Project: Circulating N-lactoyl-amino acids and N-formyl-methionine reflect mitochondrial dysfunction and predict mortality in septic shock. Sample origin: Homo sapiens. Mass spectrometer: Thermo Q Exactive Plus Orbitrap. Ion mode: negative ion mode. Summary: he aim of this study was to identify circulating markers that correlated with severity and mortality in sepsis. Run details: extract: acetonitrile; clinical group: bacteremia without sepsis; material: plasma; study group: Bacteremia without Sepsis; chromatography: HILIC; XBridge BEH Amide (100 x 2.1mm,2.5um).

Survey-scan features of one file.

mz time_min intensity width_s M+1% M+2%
145.983 3.08 2.0e4 10 - -
103.004 3.10 3.6e5 24 - -
99.957 3.10 4.5e4 29 - -
213.002 3.10 3.7e4 9 - -
238.911 3.10 2.7e4 37 - -
135.012 3.10 2.5e4 5 - -
196.900 3.10 2.3e4 26 - -
94.925 3.13 6.8e5 4 - -
192.990 3.13 3.0e5 5 - -
91.030 3.13 2.6e5 95 - -
74.962 3.13 9.5e4 29 - -
194.987 3.13 8.3e4 5 - -
76.959 3.13 4.2e4 24 - -
286.068 3.13 3.3e4 6 - -
152.939 3.13 2.8e4 42 - -
119.947 3.15 2.8e5 6 - -
303.083 3.15 1.5e5 11 - -
95.025 3.15 1.5e5 125 - -
121.944 3.15 9.4e4 6 - -
239.009 3.15 7.8e4 4 - -
178.062 3.15 2.6e4 29 - -
250.949 3.17 4.1e5 6 - -
208.845 3.17 3.6e5 11 - -
269.151 3.17 3.2e5 6 12 -
290.919 3.17 3.1e5 6 - -
252.946 3.17 2.3e5 5 - -
166.860 3.17 1.5e5 8 - -
186.056 3.17 1.0e5 11 - -
425.120 3.17 9.8e4 6 - -
224.819 3.17 9.7e4 9 - -
228.813 3.17 8.6e4 8 - -
443.075 3.17 6.2e4 5 - -
262.620 3.17 6.0e4 26 - -
304.897 3.17 5.5e4 5 - -
226.996 3.17 5.5e4 13 - -
211.097 3.17 4.7e4 7 - -
142.066 3.17 4.4e4 9 - -
94.005 3.17 3.4e4 102 - -
108.902 3.19 5.6e5 14 - -
154.881 3.19 4.4e5 8 - -
117.019 3.19 3.4e5 4 - -
284.775 3.19 2.6e5 11 - -
212.839 3.19 2.5e5 11 - -
286.772 3.19 2.2e5 9 - -
311.071 3.19 1.9e5 12 - -
144.045 3.19 1.4e5 8 - -
201.027 3.19 1.3e5 8 - -
168.858 3.19 1.3e5 10 - -
495.296 3.19 1.2e5 21 - -
581.240 3.19 1.0e5 8 44 -
169.834 3.19 1.0e5 13 - -
257.819 3.19 9.7e4 11 - -
147.030 3.19 9.2e4 12 - -
293.998 3.19 9.0e4 9 - -
158.021 3.19 7.5e4 8 - -
115.015 3.19 7.4e4 15 - -
112.896 3.19 7.0e4 14 - -
300.749 3.19 6.3e4 9 - -
476.183 3.19 6.1e4 12 - -
340.736 3.19 6.1e4 9 - -
228.966 3.19 5.9e4 5 - -
465.249 3.19 5.2e4 11 - -
130.996 3.19 4.6e4 9 - -
122.976 3.19 4.6e4 13 - -
372.108 3.19 4.0e4 7 - -
156.878 3.19 3.7e4 7 - -
94.030 3.19 3.6e4 6 - -
201.802 3.19 2.8e4 18 - -
294.993 3.21 4.4e5 9 - -
280.037 3.21 3.5e5 10 - -
210.932 3.21 3.4e5 13 - -
85.030 3.21 2.7e5 27 - -
221.030 3.21 2.7e5 12 12 -
343.995 3.21 2.4e5 14 16 -
112.955 3.21 2.3e5 12 - -
110.025 3.21 1.8e5 8 - -
282.778 3.21 1.6e5 11 - -
92.026 3.21 1.6e5 15 - -
194.906 3.21 1.4e5 49 - -
132.900 3.21 1.3e5 16 - -
324.762 3.21 1.3e5 9 - -
342.733 3.21 1.3e5 11 - -
136.028 3.21 1.2e5 7 - -
398.104 3.21 1.1e5 12 - -
281.020 3.21 1.1e5 8 - -
282.033 3.21 1.0e5 8 - -
202.072 3.21 9.2e4 12 - -
384.718 3.21 9.1e4 11 - -
330.754 3.21 8.8e4 9 - -
255.822 3.21 8.7e4 11 - -
288.770 3.21 7.9e4 9 - -
267.135 3.21 7.3e4 12 - -
273.057 3.21 7.2e4 11 - -
221.053 3.21 6.9e4 11 - -
400.692 3.21 6.8e4 9 - -
460.648 3.21 6.7e4 11 - -
134.047 3.21 6.4e4 31 - -
214.836 3.21 6.4e4 9 - -
291.075 3.21 6.0e4 8 - -
171.832 3.21 5.9e4 12 - -
277.096 3.21 5.7e4 11 - -
404.686 3.21 5.2e4 9 - -
576.565 3.21 5.1e4 11 - -
763.320 3.21 5.1e4 11 - -
346.117 3.21 4.6e4 11 - -
302.746 3.21 4.4e4 11 - -
502.633 3.21 4.4e4 11 - -
315.136 3.21 4.2e4 8 - -
504.630 3.21 4.2e4 7 - -
70.261 3.21 4.1e4 6 - -
112.040 3.21 3.9e4 54 - -
560.591 3.21 3.9e4 7 - -
503.116 3.21 3.9e4 7 - -
82.030 3.21 3.7e4 8 - -
398.695 3.21 3.5e4 9 - -
562.588 3.21 3.4e4 7 - -
328.162 3.21 3.2e4 7 - -
273.128 3.21 3.0e4 12 - -
244.059 3.21 2.9e4 8 - -
269.175 3.21 2.7e4 9 - -
270.798 3.23 4.8e5 11 - -
210.842 3.23 4.7e5 11 - -
266.804 3.23 4.2e5 11 - -
98.967 3.23 3.9e5 11 - -
110.899 3.23 3.8e5 14 - -
135.895 3.23 3.4e5 13 - -
326.759 3.23 2.3e5 9 - -
484.283 3.23 2.0e5 9 - -
272.795 3.23 1.9e5 9 - -
71.014 3.23 1.5e5 50 - -
161.009 3.23 1.5e5 14 - -
257.078 3.23 1.4e5 9 - -
166.984 3.23 1.4e5 13 - -
112.047 3.23 1.1e5 5 - -
168.832 3.23 1.1e5 14 - -
344.730 3.23 1.0e5 11 - -
149.045 3.23 9.9e4 12 - -
182.028 3.23 9.3e4 13 - -
152.035 3.23 6.6e4 13 - -
156.043 3.23 6.5e4 11 - -
134.061 3.23 6.5e4 8 - -
112.012 3.23 6.4e4 12 - -
442.677 3.23 6.1e4 9 - -
458.651 3.23 6.0e4 11 - -
385.009 3.23 5.7e4 5 - -
158.871 3.23 5.6e4 17 - -
140.035 3.23 5.2e4 13 - -
382.721 3.23 4.9e4 9 - -
217.065 3.23 4.9e4 9 - -
202.961 3.23 4.6e4 12 - -
231.028 3.23 4.6e4 9 - -
358.708 3.23 4.6e4 6 - -
520.603 3.23 4.5e4 11 - -
199.011 3.23 4.4e4 13 - -
302.064 3.23 4.3e4 13 - -
331.149 3.23 4.2e4 11 - -
356.094 3.23 4.0e4 7 - -
196.843 3.23 3.7e4 13 - -
298.751 3.23 3.7e4 8 - -
160.868 3.23 3.6e4 12 - -
275.054 3.23 3.3e4 6 - -
476.622 3.23 2.9e4 6 - -
177.023 3.25 5.2e5 12 8 -
220.971 3.25 4.5e5 14 - -
255.135 3.25 3.4e5 14 17 -
193.062 3.25 3.1e5 11 11 -
279.026 3.25 3.0e5 8 - -
192.023 3.25 2.7e5 16 24 -
328.756 3.25 2.1e5 9 - -
293.176 3.25 1.9e5 14 20 -
383.013 3.25 1.7e5 7 - -
261.087 3.25 1.6e5 7 - -
275.036 3.25 1.6e5 13 - -
217.027 3.25 1.5e5 9 - -
182.032 3.25 1.3e5 13 - -
257.151 3.25 1.2e5 12 - -
215.033 3.25 1.1e5 11 - -
329.152 3.25 1.1e5 12 - -
386.715 3.25 1.0e5 12 - -
167.837 3.25 1.0e5 16 - -
200.056 3.25 9.3e4 9 - -
186.041 3.25 9.3e4 9 - -
214.028 3.25 8.2e4 5 - -
186.077 3.25 8.1e4 11 - -
402.689 3.25 7.8e4 11 - -
200.986 3.25 7.6e4 14 - -
327.067 3.25 7.2e4 12 - -
388.713 3.25 7.1e4 9 - -
197.046 3.25 7.1e4 23 - -
241.030 3.25 6.6e4 7 - -
173.057 3.25 6.6e4 13 - -
373.101 3.25 6.3e4 13 - -
239.093 3.25 6.0e4 12 - -
219.024 3.25 6.0e4 9 - -
303.067 3.25 5.8e4 9 - -
271.192 3.25 5.6e4 12 - -
245.139 3.25 5.5e4 11 - -
313.120 3.25 5.3e4 12 - -
462.645 3.25 5.3e4 9 - -
442.142 3.25 5.3e4 14 - -
297.064 3.25 5.2e4 5 - -
518.606 3.25 5.0e4 9 - -
443.257 3.25 5.0e4 16 - -
346.728 3.25 4.9e4 9 - -
159.030 3.25 4.8e4 27 - -
188.093 3.25 4.7e4 13 - -
236.056 3.25 4.3e4 8 - -
314.083 3.25 4.0e4 12 - -
274.792 3.25 4.0e4 6 - -
132.946 3.25 3.8e4 22 - -
333.040 3.25 3.6e4 6 - -
197.032 3.25 3.5e4 8 - -
344.075 3.25 3.3e4 9 - -
309.101 3.25 3.2e4 12 - -
153.030 3.25 2.8e4 14 - -
245.044 3.25 2.7e4 11 - -
176.039 3.26 5.2e5 12 - -
95.953 3.26 4.0e5 11 - -
315.042 3.26 3.9e5 14 14 -
265.060 3.26 3.3e5 12 - -
166.835 3.26 2.3e5 14 - -
222.968 3.26 1.6e5 14 - -
149.025 3.26 1.4e5 8 - -
271.041 3.26 1.1e5 13 - -
137.892 3.26 1.0e5 13 - -
300.068 3.26 1.0e5 11 - -
209.934 3.26 9.3e4 12 - -
301.051 3.26 9.1e4 13 - -
184.005 3.26 8.0e4 8 - -
250.982 3.26 7.7e4 16 - -
444.674 3.26 6.9e4 9 - -
262.060 3.26 6.9e4 12 - -
488.193 3.26 6.6e4 12 - -
277.978 3.26 6.0e4 10 - -
446.671 3.26 5.5e4 8 - -
277.033 3.26 5.3e4 12 - -
199.007 3.26 5.1e4 16 - -
273.038 3.26 5.0e4 11 - -
265.069 3.26 4.8e4 11 - -
225.007 3.26 4.0e4 12 - -
122.036 3.26 4.0e4 25 - -
245.025 3.26 3.9e4 8 - -
200.931 3.26 3.5e4 6 - -
118.005 3.26 3.3e4 112 - -
496.300 3.26 3.2e4 23 - -
125.900 3.26 3.1e4 16 - -
303.048 3.26 3.1e4 12 - -
627.375 3.26 3.0e4 17 - -
164.840 3.28 6.0e5 14 - -
160.842 3.28 5.5e5 28 - -
162.839 3.28 5.3e5 28 7 -
190.054 3.28 3.9e5 12 8 -
113.049 3.28 2.4e5 9 - -
158.939 3.28 1.8e5 14 - -
371.105 3.28 1.7e5 13 - -
175.001 3.28 1.2e5 12 - -
342.078 3.28 9.6e4 13 - -
243.027 3.28 8.1e4 11 - -
292.071 3.28 7.9e4 8 - -
291.083 3.28 6.2e4 12 - -
526.248 3.28 5.7e4 11 - -
186.002 3.28 5.5e4 8 - -
110.036 3.28 5.1e4 31 - -
151.022 3.28 4.8e4 7 - -
222.077 3.28 4.3e4 12 - -
192.088 3.28 4.2e4 11 - -
251.050 3.28 3.3e4 10 - -
252.979 3.28 3.3e4 6 - -
257.043 3.28 3.3e4 13 - -
334.118 3.28 3.2e4 5 - -
294.068 3.28 2.8e4 5 - -
312.908 3.30 3.5e5 13 23 40
276.978 3.30 2.7e5 12 - -
158.003 3.30 2.1e5 12 - -
329.923 3.30 1.6e5 11 - -
200.034 3.30 1.6e5 8 - -
278.975 3.30 1.2e5 10 - -
163.040 3.30 1.1e5 11 - -
134.865 3.30 8.1e4 47 - -
161.842 3.30 7.2e4 17 - -
311.912 3.30 7.1e4 16 - -
280.937 3.30 6.4e4 13 - -
275.982 3.30 6.2e4 12 - -
132.020 3.30 6.1e4 63 - -
236.928 3.30 6.0e4 43 - -
249.088 3.30 4.8e4 12 - -
243.046 3.30 4.2e4 12 - -
96.960 3.30 4.2e4 15 - -
221.970 3.30 4.0e4 14 - -
336.899 3.30 3.3e4 25 - -
214.997 3.30 3.1e4 15 - -
391.104 3.30 2.5e4 8 - -
235.931 3.30 2.3e4 24 - -
164.058 3.32 5.7e5 8 - -
234.931 3.32 1.4e5 29 - -
277.089 3.32 9.5e4 10 - -
159.845 3.32 6.2e4 17 - -
202.031 3.32 6.0e4 7 - -
158.847 3.32 4.1e4 28 - -
249.034 3.32 3.3e4 7 - -
184.038 3.32 2.7e4 7 - -
346.092 3.34 6.7e4 9 - -
257.925 3.34 6.3e4 42 - -
250.945 3.34 3.8e4 18 - -
434.893 3.34 3.4e4 19 - -
255.938 3.34 2.0e4 23 - -
258.921 3.38 2.8e5 27 - -
276.932 3.38 1.3e5 26 - -
310.116 3.38 5.6e4 9 - -
245.078 3.41 1.2e5 9 - -
77.016 3.41 3.7e4 9 - -
125.900 3.41 2.2e4 18 - -
253.019 3.43 4.3e4 15 - -
162.042 3.43 3.3e4 10 - -
185.022 3.45 1.6e5 15 - -
277.931 3.45 2.2e4 16 - -
193.013 3.45 2.2e4 6 - -
305.055 3.47 3.5e5 9 12 34
157.037 3.47 2.9e5 9 6 -
232.925 3.47 5.0e4 24 - -
187.019 3.47 4.8e4 14 - -
260.918 3.47 2.9e4 25 - -
275.935 3.47 2.8e4 26 - -
137.036 3.49 8.2e4 48 - -
259.921 3.49 4.7e4 42 - -
293.055 3.49 4.4e4 8 - -
114.031 3.49 3.6e4 9 - -
230.013 3.51 5.0e4 9 - -
301.120 3.51 2.9e4 5 - -
621.304 3.53 7.3e4 5 - -
599.320 3.53 7.1e4 5 - -
105.047 3.53 3.0e4 14 - -
77.016 3.55 1.8e5 8 - -
215.015 3.55 1.2e5 10 - -
597.305 3.55 8.8e4 5 - -
217.012 3.55 5.1e4 9 - -
332.077 3.55 2.8e4 10 - -
595.289 3.58 2.7e5 5 34 -
697.330 3.58 2.0e4 9 - -
200.951 3.60 7.2e4 30 - -
277.941 3.60 2.8e4 16 - -
279.938 3.60 1.9e4 10 - -
262.620 3.62 2.5e5 8 25 -
197.958 3.62 2.4e5 26 - -
199.954 3.62 1.3e5 26 14 -
197.973 3.62 1.2e5 23 - -
526.248 3.62 6.9e4 9 - -
180.053 3.62 6.1e4 9 - -
695.332 3.62 3.5e4 23 - -
244.041 3.62 2.5e4 6 - -
217.062 3.64 9.4e4 6 - -
264.626 3.64 8.9e4 6 - -
156.067 3.64 8.7e4 17 - -
293.066 3.64 7.5e4 7 - -
302.928 3.64 5.3e4 26 - -
138.988 3.64 4.6e4 21 - -
91.967 3.64 4.5e4 25 - -
944.511 3.64 3.5e4 13 102 -
694.001 3.64 3.2e4 19 - -
258.975 3.64 2.8e4 19 - -
301.932 3.64 2.5e4 15 - -
295.063 3.64 2.5e4 5 - -
120.977 3.64 2.4e4 24 - -
327.486 3.64 2.4e4 20 - -
836.506 3.64 2.2e4 14 - -
139.985 3.66 2.3e5 10 - -
350.088 3.66 8.7e4 6 - -
479.203 3.66 7.8e4 7 - -
838.005 3.66 7.8e4 17 - -
329.483 3.66 6.7e4 16 - -
252.045 3.66 4.8e4 16 - -
695.998 3.66 4.7e4 12 - -
218.941 3.66 3.8e4 16 - -
167.035 3.66 3.6e4 10 - -
498.325 3.66 3.5e4 15 - -
476.183 3.66 2.9e4 8 - -
250.976 3.66 2.2e4 10 - -
299.080 3.68 5.9e5 6 - -
140.976 3.68 4.9e5 27 - -
142.973 3.68 4.8e5 27 - -
87.973 3.68 3.6e5 29 - -
195.976 3.68 2.6e5 24 - -
193.979 3.68 2.0e5 21 - -
301.077 3.68 1.7e5 9 - -
144.970 3.68 1.6e5 24 - -
264.101 3.68 1.6e5 7 - -
197.068 3.68 1.5e5 12 - -
123.949 3.68 1.4e5 19 - -
127.051 3.68 1.2e5 9 - -
611.380 3.68 1.0e5 11 - -
108.920 3.68 9.1e4 21 - -
106.923 3.68 7.8e4 30 - -
242.961 3.68 6.4e4 22 - -
99.926 3.68 6.1e4 40 - -
330.481 3.68 6.0e4 15 - -
201.113 3.68 5.2e4 17 - -
328.484 3.68 5.0e4 25 - -
836.008 3.68 4.9e4 11 - -
696.664 3.68 4.7e4 9 - -
146.028 3.68 4.3e4 5 - -
